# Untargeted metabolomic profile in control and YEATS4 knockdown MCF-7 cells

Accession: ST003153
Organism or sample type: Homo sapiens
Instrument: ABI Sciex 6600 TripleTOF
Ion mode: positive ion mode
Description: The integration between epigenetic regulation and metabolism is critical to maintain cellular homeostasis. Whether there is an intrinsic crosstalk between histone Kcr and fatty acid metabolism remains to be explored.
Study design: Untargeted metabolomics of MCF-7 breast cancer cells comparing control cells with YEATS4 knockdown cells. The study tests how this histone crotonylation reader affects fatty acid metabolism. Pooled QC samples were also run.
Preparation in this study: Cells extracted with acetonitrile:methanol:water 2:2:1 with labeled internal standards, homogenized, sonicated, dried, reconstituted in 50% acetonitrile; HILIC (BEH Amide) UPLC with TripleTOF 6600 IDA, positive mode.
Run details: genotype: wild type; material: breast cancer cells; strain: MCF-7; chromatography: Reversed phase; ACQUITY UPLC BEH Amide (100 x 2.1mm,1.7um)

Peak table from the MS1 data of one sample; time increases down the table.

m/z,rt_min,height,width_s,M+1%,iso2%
990.771,8.05,2.4e3,3,-,-
824.442,8.05,2.4e3,4,36,-
345.090,8.05,1.7e3,5,-,-
169.141,8.05,1.6e3,8,-,-
870.343,8.05,1.3e3,5,-,-
247.103,8.06,1.4e4,9,17,-
1037.549,8.06,5.1e3,5,-,-
1037.292,8.06,4.3e3,3,106,-
136.935,8.06,2.4e3,34,-,-
892.328,8.06,2.4e3,4,41,-
835.645,8.06,1.9e3,4,-,-
259.123,8.06,1.4e3,4,-,-
240.176,8.07,3.5e3,6,-,-
233.647,8.07,3.0e3,4,-,-
349.088,8.07,2.1e3,8,-,-
244.048,8.07,2.0e3,14,-,-
846.345,8.07,1.8e3,4,-,-
1053.835,8.07,1.7e3,8,-,-
1002.360,8.07,1.4e3,3,-,-
470.163,8.07,1.3e3,22,-,-
340.042,8.08,9.4e3,11,-,-
205.161,8.08,5.3e3,6,-,-
351.252,8.08,4.9e3,4,16,-
369.264,8.08,4.6e3,4,-,-
306.228,8.08,2.9e3,4,-,-
474.073,8.08,2.2e3,13,-,-
233.644,8.08,2.1e3,5,-,-
304.108,8.08,1.6e3,6,-,-
300.692,8.08,1.4e3,3,-,-
306.232,8.09,3.4e3,4,-,-
712.389,8.09,2.4e3,3,-,-
334.224,8.09,2.4e3,4,-,-
234.640,8.09,1.7e3,3,-,-
469.088,8.09,1.6e3,29,-,-
537.629,8.09,1.5e3,5,-,-
118.924,8.09,1.4e3,10,-,-
1057.589,8.10,4.5e3,3,-,-
1057.102,8.10,4.2e3,3,-,-
834.138,8.10,1.8e3,4,-,-
345.264,8.10,1.6e3,4,-,-
227.124,8.10,1.4e3,4,-,-
574.719,8.11,7.3e3,3,-,-
956.526,8.11,6.5e3,3,117,-
878.689,8.11,5.3e3,4,-,-
988.980,8.11,3.0e3,3,-,-
345.101,8.11,1.9e3,4,-,-
280.107,8.11,1.3e3,25,-,-
574.918,8.12,4.6e3,4,-,-
1054.435,8.12,4.4e3,4,-,-
718.647,8.12,4.0e3,3,-,-
991.043,8.12,3.3e3,3,-,-
989.518,8.12,1.7e3,3,-,-
795.470,8.12,1.5e3,11,43,-
310.104,8.12,1.4e3,8,-,-
574.516,8.13,5.0e3,6,-,-
1121.587,8.13,3.4e3,4,-,-
1130.864,8.13,2.8e3,3,-,-
703.047,8.13,1.6e3,3,-,-
481.294,8.14,1.0e4,4,29,-
391.302,8.14,1.3e3,7,-,-
234.095,8.15,3.1e3,6,-,-
1057.831,8.15,2.6e3,3,-,-
628.353,8.15,2.4e3,3,-,-
628.105,8.15,2.3e3,2,109,-
1058.072,8.15,1.7e3,3,-,-
837.468,8.15,1.7e3,3,-,-
146.032,8.15,1.5e3,22,-,-
960.587,8.15,1.4e3,4,45,-
147.083,8.17,2.5e3,5,-,-
1057.699,8.17,2.4e3,4,-,-
712.107,8.17,1.3e3,15,-,-
823.631,8.18,7.7e3,4,-,-
685.052,8.18,5.8e3,4,84,-
705.971,8.18,5.3e3,3,-,-
617.850,8.18,4.0e3,4,51,-
822.264,8.18,3.8e3,4,-,-
822.469,8.18,3.1e3,3,-,-
824.134,8.18,2.8e3,4,-,-
587.333,8.18,2.7e3,3,-,-
245.066,8.18,2.4e3,22,-,-
349.086,8.18,2.3e3,24,-,-
1057.952,8.18,2.0e3,4,-,-
1027.078,8.18,1.9e3,4,96,-
705.827,8.18,1.9e3,4,-,-
821.663,8.18,1.6e3,3,-,-
251.133,8.18,1.5e3,24,-,-
795.479,8.18,1.3e3,6,-,-
706.259,8.19,5.4e3,3,-,-
618.101,8.19,4.6e3,4,-,-
822.062,8.19,4.5e3,3,-,-
823.965,8.19,4.4e3,4,-,-
823.799,8.19,4.2e3,5,-,-
618.225,8.19,4.2e3,3,-,-
706.547,8.19,3.9e3,4,-,-
988.357,8.19,3.3e3,3,-,-
988.151,8.19,3.2e3,4,-,-
988.570,8.19,3.0e3,4,-,-
684.890,8.19,2.4e3,4,197,-
330.085,8.19,1.9e3,24,-,-
844.626,8.19,1.6e3,5,-,-
1012.948,8.19,1.3e3,3,-,-
993.952,8.20,1.4e4,6,-,-
831.790,8.20,1.1e4,4,7,-
993.149,8.20,9.3e3,4,97,-
621.095,8.20,7.3e3,5,16,-
706.110,8.20,5.9e3,4,-,-
997.949,8.20,5.7e3,5,-,-
998.147,8.20,5.3e3,5,-,-
621.847,8.20,4.6e3,5,-,-
832.457,8.20,2.4e3,4,-,-
1027.336,8.20,2.4e3,5,-,-
857.455,8.20,2.3e3,3,-,-
834.456,8.20,2.2e3,5,87,-
742.419,8.20,2.1e3,3,-,-
857.619,8.20,2.0e3,3,-,-
834.290,8.20,1.8e3,4,95,-
841.288,8.20,1.4e3,2,-,-
854.455,8.20,1.4e3,4,-,-
857.791,8.20,1.4e3,3,-,-
832.125,8.21,6.8e3,4,-,-
883.322,8.21,6.0e3,5,-,-
831.620,8.21,5.9e3,4,138,-
1103.899,8.21,4.7e3,3,10,-
887.717,8.21,4.2e3,5,-,-
887.917,8.21,4.1e3,4,-,-
998.347,8.21,4.0e3,5,-,-
250.995,8.21,3.8e3,8,-,-
997.743,8.21,3.6e3,5,51,-
715.390,8.21,2.9e3,5,-,-
1103.647,8.21,2.7e3,5,129,-
882.920,8.21,2.5e3,3,80,-
998.546,8.21,2.4e3,5,-,-
1013.357,8.21,2.3e3,3,-,-
715.246,8.21,2.1e3,6,-,-
715.531,8.21,2.1e3,5,-,-
621.976,8.21,2.1e3,3,-,-
831.455,8.21,2.1e3,7,-,-
1104.407,8.21,2.0e3,5,-,-
997.546,8.21,1.9e3,3,-,-
1109.148,8.21,1.7e3,3,68,-
851.105,8.21,1.6e3,3,-,-
1103.407,8.21,1.5e3,3,-,-
735.106,8.21,1.4e3,3,-,-
631.374,8.21,1.4e3,5,-,-
1105.925,8.21,1.3e3,3,-,-
624.344,8.21,1.3e3,6,-,-
883.521,8.22,5.9e3,4,-,-
736.268,8.22,5.5e3,5,-,-
883.120,8.22,4.6e3,5,18,-
736.097,8.22,4.2e3,6,146,-
883.724,8.22,3.7e3,4,-,-
736.604,8.22,3.4e3,5,-,-
1032.407,8.22,3.2e3,4,-,-
1055.400,8.22,2.9e3,3,-,-
1049.437,8.22,2.5e3,3,39,-
887.519,8.22,2.5e3,5,-,-
712.252,8.22,2.3e3,5,-,-
888.119,8.22,2.0e3,4,-,-
1109.398,8.22,2.0e3,4,-,-
739.933,8.22,1.8e3,4,-,-
425.063,8.22,1.6e3,3,-,-
631.087,8.22,1.5e3,3,-,-
631.234,8.22,1.4e3,5,-,-
587.479,8.22,1.4e3,3,-,-
663.542,8.23,1.6e3,3,-,-
663.716,8.23,1.3e3,4,-,-
189.141,8.24,5.5e3,8,-,-
176.128,8.25,1.1e4,78,-,-
358.199,8.25,1.0e4,18,15,-
140.006,8.25,2.4e3,108,-,-
129.106,8.25,2.2e3,7,-,-
279.698,8.25,2.1e3,12,-,-
660.656,8.25,1.4e3,3,-,-
444.048,8.25,1.3e3,10,-,-
400.161,8.26,5.5e3,7,-,-
70.067,8.26,4.2e3,80,-,-
183.523,8.26,2.2e3,9,-,-
188.146,8.26,1.6e3,5,-,-
660.802,8.26,1.3e3,5,-,-
284.044,8.30,3.2e3,38,-,-
148.121,8.30,2.2e3,13,-,-
1170.469,8.31,6.5e3,3,37,-
1175.425,8.31,2.9e3,3,57,-
570.828,8.31,1.9e3,4,47,-
570.579,8.31,1.4e3,4,80,-
192.039,8.33,1.4e3,63,-,-
328.224,8.33,1.3e3,19,-,-
152.075,8.33,1.3e3,92,-,-
118.090,8.34,9.1e3,105,-,-
128.074,8.34,3.2e3,50,-,-
112.090,8.34,1.4e3,65,-,-
274.222,8.34,1.4e3,6,-,-
400.163,8.35,5.8e3,54,-,-
364.218,8.35,4.8e3,4,37,-
401.159,8.35,2.3e3,26,-,-
886.376,8.35,1.6e3,3,56,-
401.156,8.40,1.8e3,5,26,-
487.233,8.40,2.1e3,9,28,-
425.061,8.41,1.7e3,32,-,-
521.341,8.41,2.5e3,11,61,-
347.896,8.43,1.3e3,13,85,-
116.074,8.44,6.5e3,73,-,-
671.027,8.44,1.7e3,3,118,-
230.644,8.44,1.6e3,4,32,-
158.097,8.44,5.4e3,67,-,-
426.064,8.44,1.9e3,48,-,-
250.103,8.46,3.8e3,55,-,-
298.108,8.46,2.0e3,23,17,-
692.922,8.46,1.4e3,3,71,-
403.217,8.46,2.1e3,8,35,-
827.785,8.46,1.8e3,4,-,-
145.012,8.47,1.3e3,17,-,-
373.259,8.49,2.6e3,7,23,-
260.207,8.50,1.0e4,6,16,-
273.663,8.50,1.9e3,4,-,-
714.755,8.52,5.6e3,6,-,-
72.083,8.52,5.0e3,9,6,-
714.922,8.52,2.6e3,7,-,-
779.734,8.53,4.2e3,4,-,-
857.407,8.53,4.0e3,6,-,-
857.608,8.53,3.0e3,5,-,-
952.451,8.53,3.0e3,5,96,-
952.561,8.53,2.9e3,5,-,-
1071.633,8.53,2.8e3,5,-,-
659.851,8.53,1.9e3,5,-,-
779.917,8.53,1.9e3,5,-,-
952.339,8.53,1.6e3,4,207,-
1074.377,8.53,1.5e3,6,-,-
1071.258,8.53,1.4e3,5,191,-
955.342,8.53,1.3e3,4,-,-
779.554,8.54,4.9e3,6,-,-
857.507,8.54,3.5e3,6,-,-
1071.509,8.54,2.9e3,4,-,-
1071.384,8.54,2.4e3,5,77,-
952.899,8.54,2.0e3,5,-,-
859.806,8.54,1.9e3,6,-,-
1074.254,8.54,1.9e3,4,-,-
955.006,8.54,1.9e3,5,-,-
955.118,8.54,1.8e3,5,-,-
954.894,8.54,1.6e3,4,103,-
715.090,8.56,1.8e3,6,-,-
179.134,8.57,4.5e3,6,20,-
230.194,8.59,1.4e3,9,-,-
485.327,8.61,7.0e3,5,26,-
234.654,8.61,1.7e3,5,29,-
401.158,8.62,1.4e3,42,19,-
170.098,8.64,1.3e4,85,-,-
298.199,8.64,1.0e4,20,16,3
343.246,8.64,2.5e3,9,19,-
185.636,8.68,1.5e3,9,-,-
409.227,8.79,2.8e3,8,22,8
111.078,8.83,3.7e3,80,-,-
83.063,8.85,3.9e3,78,-,-
233.664,8.89,5.5e3,11,32,-
95.063,8.89,2.2e3,77,-,-
466.320,8.89,1.3e3,12,35,-
157.085,8.94,6.1e3,79,-,-
93.047,8.94,2.7e3,75,8,-
252.173,9.16,4.8e3,11,32,-
503.339,9.16,1.7e3,10,32,-
145.012,9.28,1.6e3,61,-,-
188.182,9.37,1.8e3,50,-,-
71.954,9.40,1.5e3,89,-,-
98.978,9.44,8.3e3,87,-,-
122.085,9.45,1.4e3,73,-,-
178.064,9.47,2.4e3,34,-,-
301.152,9.49,1.5e3,56,24,-
310.213,9.50,2.6e3,97,-,-
367.252,9.51,1.5e3,3,22,-
208.177,9.53,6.1e3,5,14,-
237.205,9.53,3.4e3,9,-,-
680.508,9.53,1.8e3,4,47,14
169.139,9.54,3.7e3,27,-,-
708.541,9.54,2.9e3,6,48,13
663.482,9.54,2.2e3,6,49,15
537.416,9.54,1.5e3,6,45,18
560.492,9.56,1.7e3,4,35,13
532.462,9.56,1.7e3,5,30,10
647.485,9.58,1.6e3,7,46,15
353.949,9.60,1.9e3,46,7,41
137.111,9.60,1.3e3,42,-,-
130.054,9.77,2.7e3,31,-,-
228.204,10.00,1.4e3,23,19,-
531.429,10.01,1.4e3,33,-,-
98.074,10.22,1.3e3,1,-,-
239.098,10.40,1.8e3,38,-,-
124.062,10.85,1.4e3,8,-,-
124.090,10.92,1.9e3,4,-,-
124.090,11.10,1.4e3,4,-,-
124.062,11.13,1.5e3,18,-,-
124.062,11.36,1.5e3,7,-,-
124.090,11.38,1.9e3,1,-,-
124.062,11.42,1.5e3,30,-,-
124.090,11.45,1.5e3,2,-,-
124.091,11.76,1.3e3,2,-,-
